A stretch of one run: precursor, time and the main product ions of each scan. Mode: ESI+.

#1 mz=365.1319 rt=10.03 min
strong (above 50% of base peak): [90.9777 / 226.9490]
medium (15-50%): [104.0087 / 158.9655 / 159.0121 / 162.9958 / 231.0766 / 250.1591 / 265.0629 / 321.9134 / 363.1492 / 363.1764 / 363.2257]
weak (below 15%): [97.0610 / 161.0155 / 163.0622 / 163.1149 / 173.0171 / 177.0826 / 197.0169 / 202.1218 / 230.9784 / 234.2333 / 235.0939 / 249.1120 / 251.1219 / 253.1103 / 254.0447 / 298.9684 / 301.0684 / 305.1391 / 305.1747 / 309.1721 / 362.9639 / 363.1171]

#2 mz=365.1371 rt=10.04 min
strong (above 50% of base peak): [365.1355]
medium (15-50%): [90.9768 / 158.9653 / 226.9517]
weak (below 15%): [91.0923 / 99.0421 / 137.0962 / 139.0747 / 153.0509 / 182.0790 / 183.0947 / 184.8946 / 188.1127 / 195.9692 / 197.0826 / 205.0881 / 209.0823 / 216.9212 / 217.0792 / 222.0811 / 223.0933 / 227.9557 / 229.0429 / 231.0618 / 233.0358 / 261.0496 / 275.1037 / 296.1384 / 307.1224 / 307.1473 / 310.0022 / 322.1748 / 324.2472 / 336.1094 / 363.1428 / 363.2120]

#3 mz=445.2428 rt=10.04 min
strong (above 50% of base peak): [445.2404]
medium (15-50%): [443.3406]
weak (below 15%): [113.0563 / 123.0403 / 123.0715 / 147.0132 / 158.9655 / 165.0534 / 174.9952 / 195.9766 / 218.0215 / 224.1001 / 226.9545 / 243.9371 / 255.0686 / 263.9543 / 265.1439 / 267.1182 / 275.0889 / 292.0180 / 295.1482 / 298.0181 / 313.1681 / 314.9749 / 326.2156 / 331.9390 / 335.7408 / 340.9964 / 380.9965 / 381.0608 / 389.1739 / 390.1645 / 399.2488 / 405.2261 / 443.2297 / 443.2691]

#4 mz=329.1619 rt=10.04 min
strong (above 50% of base peak): [329.1581]
medium (15-50%): [137.0573 / 158.9783]
weak (below 15%): [88.0699 / 90.9751 / 119.0877 / 122.9836 / 123.0383 / 149.0614 / 158.0159 / 158.9635 / 165.1168 / 180.0768 / 190.0196 / 190.1287 / 190.8972 / 191.0125 / 193.0314 / 195.9678 / 197.0790 / 198.0898 / 206.0702 / 207.1279 / 209.8946 / 213.0615 / 213.9891 / 214.1210 / 223.0716 / 233.1317 / 240.9882 / 255.1187 / 281.0315 / 283.1419 / 293.2177 / 327.1455 / 327.1999]

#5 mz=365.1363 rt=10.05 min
strong (above 50% of base peak): [365.1368]
medium (15-50%): [226.9502]
weak (below 15%): [90.9760 / 107.9657 / 123.0143 / 150.0298 / 158.9380 / 158.9641 / 163.0764 / 185.8984 / 191.0079 / 193.0873 / 205.0906 / 226.9988 / 228.0336 / 228.9611 / 231.0630 / 251.0352 / 260.0989 / 295.0325 / 305.1330 / 305.1707 / 307.2250 / 308.9868 / 309.1500 / 309.1665 / 312.8985 / 317.1688 / 319.1258 / 322.1367 / 324.1881 / 363.1607 / 363.2634]

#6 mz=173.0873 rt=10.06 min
strong (above 50% of base peak): [130.0616]
medium (15-50%): [119.9458]

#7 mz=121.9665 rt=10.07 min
strong (above 50% of base peak): [121.9653]
weak (below 15%): [98.9503 / 103.9650 / 104.9251 / 107.0579]

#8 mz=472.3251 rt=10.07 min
strong (above 50% of base peak): [90.9770 / 137.0591 / 173.9950 / 265.9639 / 337.1011 / 358.9588 / 415.2513]
medium (15-50%): [87.9712 / 123.0406 / 164.1019 / 170.0270 / 191.0160 / 200.9542 / 221.7708 / 238.9482 / 242.9764 / 244.0653 / 258.9959 / 290.1379 / 295.8754 / 304.9702 / 341.2037 / 341.9513 / 343.2159 / 360.0422 / 371.2234 / 373.1006 / 402.8596 / 405.1497 / 424.1886 / 430.2171 / 452.3196 / 455.3200 / 456.9690 / 469.3492 / 470.2592]

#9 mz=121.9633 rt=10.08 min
strong (above 50% of base peak): [121.9672]
weak (below 15%): [106.0660]

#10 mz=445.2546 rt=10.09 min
strong (above 50% of base peak): [443.3357]
medium (15-50%): [263.9557 / 399.2396 / 443.2202 / 443.2536]
weak (below 15%): [90.9740 / 107.9727 / 137.0489 / 158.9660 / 170.0355 / 190.0229 / 195.9750 / 208.9591 / 219.0132 / 222.9655 / 226.9561 / 233.0405 / 243.0234 / 247.0422 / 259.0366 / 295.8902 / 296.0186 / 311.0018 / 311.1830 / 315.1619 / 338.1122 / 375.9981 / 378.9759 / 383.1732 / 389.2302 / 398.0622 / 401.2209 / 401.2866 / 402.2099 / 409.2369 / 431.3069]

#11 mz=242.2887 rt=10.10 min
strong (above 50% of base peak): [242.2856]
medium (15-50%): [195.9700]
weak (below 15%): [85.1016 / 90.9762 / 106.9491 / 107.9672 / 149.1352 / 158.0961 / 158.9697 / 172.9597 / 173.9930 / 175.9488 / 186.1154 / 200.0069 / 201.0833 / 203.1299 / 217.0490 / 225.1126 / 228.1269 / 236.9951]

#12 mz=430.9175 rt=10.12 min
strong (above 50% of base peak): [226.9512]
medium (15-50%): [90.9774 / 158.9627 / 429.2955]
weak (below 15%): [87.9762 / 116.0521 / 133.0647 / 147.0161 / 150.0936 / 191.0213 / 293.2092 / 295.8999 / 298.3633 / 302.9655 / 317.1232 / 360.9851 / 362.9210 / 372.1464 / 384.9481 / 385.2375 / 418.0444 / 428.3021 / 428.3430 / 429.1613 / 429.1888 / 429.2425]

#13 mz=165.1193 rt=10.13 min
strong (above 50% of base peak): [124.0879]
weak (below 15%): [80.9447 / 81.0440 / 83.0615 / 84.0220 / 84.0443 / 107.0493 / 123.0961 / 125.0756 / 130.0645 / 138.0933 / 147.0914 / 148.0891 / 149.0842 / 150.0683]

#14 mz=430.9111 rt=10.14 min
strong (above 50% of base peak): [226.9499]
medium (15-50%): [90.9779 / 158.9631 / 429.2872]
weak (below 15%): [80.9435 / 125.0144 / 170.0239 / 190.0239 / 216.9225 / 225.0588 / 235.9665 / 250.0015 / 253.0838 / 257.0987 / 260.9646 / 273.0964 / 281.1445 / 293.1379 / 294.2088 / 294.9354 / 295.8901 / 296.9798 / 297.1182 / 300.9964 / 312.2211 / 315.9814 / 316.9299 / 360.1127 / 362.9075 / 362.9376 / 374.1996 / 392.9981 / 428.2250 / 428.2581 / 428.2999 / 429.2088]

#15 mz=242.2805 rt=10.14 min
strong (above 50% of base peak): [242.2844]
weak (below 15%): [90.9763 / 107.9634 / 125.9772 / 173.0173 / 173.9932 / 176.2233 / 184.9773 / 195.9734 / 200.1078 / 224.0679]

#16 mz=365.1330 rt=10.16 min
strong (above 50% of base peak): [365.1344]
medium (15-50%): [90.9777 / 158.9627 / 226.9516]
weak (below 15%): [87.9831 / 141.0961 / 158.0936 / 158.9400 / 160.9656 / 163.0056 / 165.1281 / 182.8904 / 191.0747 / 195.9734 / 199.1445 / 207.0597 / 209.0696 / 227.9511 / 228.0107 / 231.0540 / 240.1218 / 250.0206 / 263.9862 / 292.1268 / 305.1374 / 319.0479 / 328.2664 / 363.1505 / 363.1785]

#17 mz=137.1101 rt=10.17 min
strong (above 50% of base peak): [137.1076]
weak (below 15%): [84.0574 / 96.0578 / 110.0615 / 121.0814]

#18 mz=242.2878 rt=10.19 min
strong (above 50% of base peak): [242.2848]
medium (15-50%): [90.9766]
weak (below 15%): [85.1004 / 104.9993 / 106.9533 / 107.9647 / 141.0409 / 173.9890 / 192.0063 / 195.9629]

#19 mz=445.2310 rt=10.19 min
strong (above 50% of base peak): [445.2358]
medium (15-50%): [195.9667 / 263.9529 / 443.2584 / 443.3244]
weak (below 15%): [80.9498 / 90.9745 / 118.0952 / 123.0887 / 141.0712 / 180.0715 / 197.9937 / 211.0113 / 211.0898 / 215.9966 / 226.9493 / 233.1056 / 236.9691 / 259.1147 / 275.0860 / 285.1164 / 294.9412 / 298.0078 / 301.0758 / 309.1284 / 316.2046 / 331.9426 / 341.1942 / 376.1231 / 397.1751 / 399.2357 / 399.9366 / 400.2345 / 434.0201 / 441.3213 / 443.2223]

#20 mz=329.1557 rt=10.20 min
strong (above 50% of base peak): [329.1570]
medium (15-50%): [90.9771]
weak (below 15%): [105.0047 / 109.9755 / 124.0909 / 125.0928 / 137.0600 / 137.0994 / 138.0678 / 148.0092 / 157.1197 / 158.9664 / 162.9970 / 183.0597 / 190.0221 / 192.0129 / 198.0462 / 198.0865 / 207.1212 / 235.8880 / 240.2753 / 241.0566 / 253.0937 / 255.1196 / 263.9862 / 283.0920 / 283.1525 / 299.1103 / 327.1465 / 327.1703 / 327.2311 / 327.3761]

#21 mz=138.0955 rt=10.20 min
strong (above 50% of base peak): [95.0605 / 96.0578 / 109.0733 / 110.0768 / 120.0804]

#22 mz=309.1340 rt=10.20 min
strong (above 50% of base peak): [309.1322]
weak (below 15%): [90.9760 / 106.9489 / 119.0637 / 149.0069 / 153.0517 / 162.0099 / 167.0654 / 175.0304 / 192.0364 / 193.0927 / 195.9406 / 213.9779 / 239.1421 / 241.0328 / 241.9877 / 242.1125 / 242.8462 / 242.9075 / 243.1009 / 247.2390 / 252.1035 / 267.9796 / 268.3028 / 291.1634 / 307.1230 / 307.1494]

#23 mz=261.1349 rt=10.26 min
strong (above 50% of base peak): [261.1327]
medium (15-50%): [90.9770]
weak (below 15%): [126.0250 / 135.0813 / 136.0878 / 158.9679 / 179.1026 / 189.0926 / 217.0618 / 217.1585]

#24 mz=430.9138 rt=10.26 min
strong (above 50% of base peak): [90.9761 / 158.9620 / 226.9534 / 429.2874]
weak (below 15%): [123.0404 / 140.9749 / 162.9706 / 169.0314 / 191.0128 / 195.0098 / 202.9029 / 205.1581 / 213.9212 / 226.8251 / 231.0834 / 235.9550 / 239.1221 / 293.1285 / 294.9454 / 296.8985 / 320.8723 / 383.1530 / 385.2472 / 385.9889 / 386.1347 / 417.2199 / 426.7694 / 428.3013 / 428.3607 / 428.3946 / 429.1484]

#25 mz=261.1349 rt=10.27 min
strong (above 50% of base peak): [261.1316]
medium (15-50%): [90.9760 / 126.0277]
weak (below 15%): [123.0401 / 123.0880 / 126.0704 / 136.9619 / 161.0805 / 202.0391 / 215.9963 / 220.1548 / 222.1168 / 245.1590]

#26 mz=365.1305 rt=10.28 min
strong (above 50% of base peak): [158.9635 / 226.9526]
medium (15-50%): [90.9768 / 162.9964 / 309.1303 / 347.2957]
weak (below 15%): [92.9816 / 123.0014 / 125.1004 / 155.0690 / 155.1071 / 199.9877 / 203.1263 / 223.0971 / 227.9533 / 230.9844 / 231.1001 / 233.0239 / 243.1032 / 248.9963 / 319.0281 / 363.1390 / 363.1967 / 363.2616]

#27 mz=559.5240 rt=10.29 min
strong (above 50% of base peak): [559.5175]
weak (below 15%): [87.0409 / 104.0122 / 123.0405 / 126.0940 / 136.0253 / 164.0019 / 190.9992 / 195.9680 / 213.1918 / 213.9850 / 226.9172 / 255.0258 / 255.1527 / 257.9669 / 269.0386 / 269.1349 / 269.2512 / 289.1339 / 292.0431 / 303.9568 / 327.0560 / 331.9733 / 365.1958 / 367.1756 / 423.0237 / 423.1680 / 463.2573 / 467.0105 / 490.0754 / 491.9467 / 492.7455 / 503.2934 / 515.3203 / 557.3138 / 557.4653]

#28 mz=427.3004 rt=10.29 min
strong (above 50% of base peak): [427.3015]
medium (15-50%): [90.9776 / 226.9481]
weak (below 15%): [95.0459 / 134.9955 / 148.0149 / 158.9701 / 163.0734 / 183.0674 / 207.0997 / 219.0731 / 232.9746 / 235.1311 / 235.9585 / 237.1090 / 239.0881 / 239.1228 / 247.9351 / 268.9207 / 279.1218 / 282.9754 / 294.1711 / 296.1562 / 304.9890 / 307.9383 / 311.2255 / 336.8986 / 337.1677 / 343.1446 / 357.1974 / 360.0341 / 385.1432 / 407.2437 / 425.1810 / 425.2574 / 425.2961]

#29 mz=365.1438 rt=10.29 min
strong (above 50% of base peak): [90.9766 / 226.9530]
medium (15-50%): [158.9632 / 363.2084]
weak (below 15%): [81.0707 / 91.9829 / 162.0140 / 162.9896 / 167.0697 / 177.0867 / 189.1176 / 190.0901 / 194.0842 / 209.1221 / 220.0822 / 228.9905 / 238.1195 / 249.0728 / 254.0530 / 254.9889 / 275.0735 / 280.1555 / 294.1747 / 294.9420 / 295.8984 / 297.2255 / 309.1451 / 318.0863 / 319.2155 / 320.8727 / 329.1852 / 337.2859 / 342.3891 / 355.3208 / 362.9973 / 363.2555]

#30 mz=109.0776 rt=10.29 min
strong (above 50% of base peak): [109.0765]
weak (below 15%): [82.0687]

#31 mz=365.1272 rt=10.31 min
strong (above 50% of base peak): [90.9765]
medium (15-50%): [158.9637 / 226.9520]
weak (below 15%): [89.0583 / 99.0782 / 137.0469 / 159.9469 / 161.0169 / 174.1143 / 190.9859 / 200.1016 / 213.9306 / 218.0671 / 226.9232 / 227.0262 / 228.9556 / 230.9815 / 231.0598 / 233.0436 / 253.9236 / 287.1229 / 293.1694 / 297.1091 / 297.2198 / 309.1498 / 319.2139 / 322.9774 / 363.1508]

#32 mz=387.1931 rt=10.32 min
strong (above 50% of base peak): [385.1818 / 385.2536]
medium (15-50%): [168.0361 / 169.0319 / 181.0867 / 191.0147 / 195.9729 / 197.0629 / 216.9224 / 250.0592 / 255.1207 / 317.1741 / 339.2008 / 385.2119]
weak (below 15%): [90.9765 / 137.0415 / 139.0739 / 152.0045 / 158.9615 / 190.0212 / 195.0926 / 202.1620 / 215.0637 / 239.0172 / 252.9630 / 254.0580 / 270.9565 / 272.1237 / 297.2738 / 301.0089 / 318.1635 / 319.2275 / 321.0097 / 321.1062 / 346.9707 / 385.2909]

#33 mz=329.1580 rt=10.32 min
strong (above 50% of base peak): [329.1570]
medium (15-50%): [90.9771]
weak (below 15%): [91.0508 / 105.0066 / 123.0230 / 158.9640 / 159.9698 / 162.0045 / 162.9964 / 183.0624 / 184.9762 / 191.0112 / 195.0125 / 199.1215 / 207.1245 / 212.9791 / 240.2712 / 240.9814 / 255.0937 / 255.1194 / 261.0166 / 261.0726 / 263.9624 / 267.0893 / 283.1539 / 293.0855 / 327.1495]

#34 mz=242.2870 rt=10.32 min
strong (above 50% of base peak): [242.2836]
weak (below 15%): [90.9727 / 105.0029 / 106.9552 / 136.0881 / 152.9675 / 155.1260 / 157.0436 / 161.0798 / 163.0018 / 166.1690 / 173.0789 / 174.9430 / 175.0236 / 195.9688 / 202.1028 / 205.0039 / 213.9843 / 218.0102 / 226.1830 / 240.1584]

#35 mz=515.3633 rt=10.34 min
strong (above 50% of base peak): [226.9538 / 399.9313]
medium (15-50%): [80.9448 / 87.9767 / 129.9890 / 147.0132 / 163.0730 / 173.0219 / 174.9340 / 174.9555 / 195.9743 / 223.1003 / 235.1385 / 235.9651 / 243.9443 / 256.2061 / 263.9592 / 310.9995 / 320.9945 / 321.9211 / 331.9466 / 356.2138 / 364.1624 / 365.0983 / 381.0782 / 384.0152 / 401.2139 / 423.3619 / 428.9134 / 448.9893 / 470.3702 / 473.2933 / 512.4975 / 513.2337 / 513.3708 / 513.4958]

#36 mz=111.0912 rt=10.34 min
strong (above 50% of base peak): [110.0721 / 111.0912]
weak (below 15%): [111.0563]

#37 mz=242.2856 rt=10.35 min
strong (above 50% of base peak): [242.2867]
weak (below 15%): [90.9740 / 99.1224 / 106.9544 / 107.9684 / 133.0029 / 152.9639 / 158.9303 / 159.0971 / 169.1920 / 173.9858 / 174.0142 / 186.0692 / 191.9989 / 195.9818 / 196.9659 / 203.1096 / 213.9810 / 214.9870 / 240.1532]

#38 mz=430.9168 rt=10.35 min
strong (above 50% of base peak): [226.9506]
medium (15-50%): [90.9778 / 158.9659 / 428.2952 / 429.2852]
weak (below 15%): [118.0006 / 118.1376 / 161.0118 / 171.0956 / 171.9912 / 177.0942 / 197.0669 / 225.0448 / 226.9090 / 226.9852 / 228.9594 / 230.9882 / 272.1161 / 291.0305 / 295.8850 / 300.0616 / 303.9452 / 304.9854 / 312.1465 / 317.1526 / 396.2932 / 428.2487]

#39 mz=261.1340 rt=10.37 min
strong (above 50% of base peak): [261.1324]
medium (15-50%): [90.9786]
weak (below 15%): [90.9633 / 109.0764 / 126.0253 / 130.0634 / 135.0016 / 148.0064 / 158.9696 / 160.0817 / 173.9867 / 189.1139 / 193.0411 / 193.0741 / 200.1139 / 203.1062 / 216.1490 / 218.1318 / 222.1906 / 237.9960]

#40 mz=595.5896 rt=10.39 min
strong (above 50% of base peak): [504.9294]
medium (15-50%): [195.9733 / 211.1112 / 213.9824 / 226.9459 / 235.9638 / 263.9581 / 368.9545 / 369.9547 / 386.9692 / 436.9407 / 593.5928]
weak (below 15%): [165.0495 / 168.0391 / 173.0933 / 193.0756 / 196.9706 / 208.9584 / 209.1111 / 213.0150 / 267.2534 / 294.1729 / 300.9570 / 309.1297 / 324.9951 / 331.1823 / 332.0197 / 362.9336 / 389.2491 / 423.2253 / 461.1202 / 484.9011 / 525.0039 / 530.9960 / 548.8836 / 592.3061]

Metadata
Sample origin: Homo sapiens
MS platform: impact
Preparation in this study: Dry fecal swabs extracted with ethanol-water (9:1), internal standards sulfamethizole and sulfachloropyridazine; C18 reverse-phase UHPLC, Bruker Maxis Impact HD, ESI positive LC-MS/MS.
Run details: method: C18 reverse phase, ESI positive, Maxis Impact HD; extract: ethanol-water (9:1); time: day 24; material: feces; clinical group: healthy
Dataset: Malawi Legume Study
Tags: Stool, metabolomics
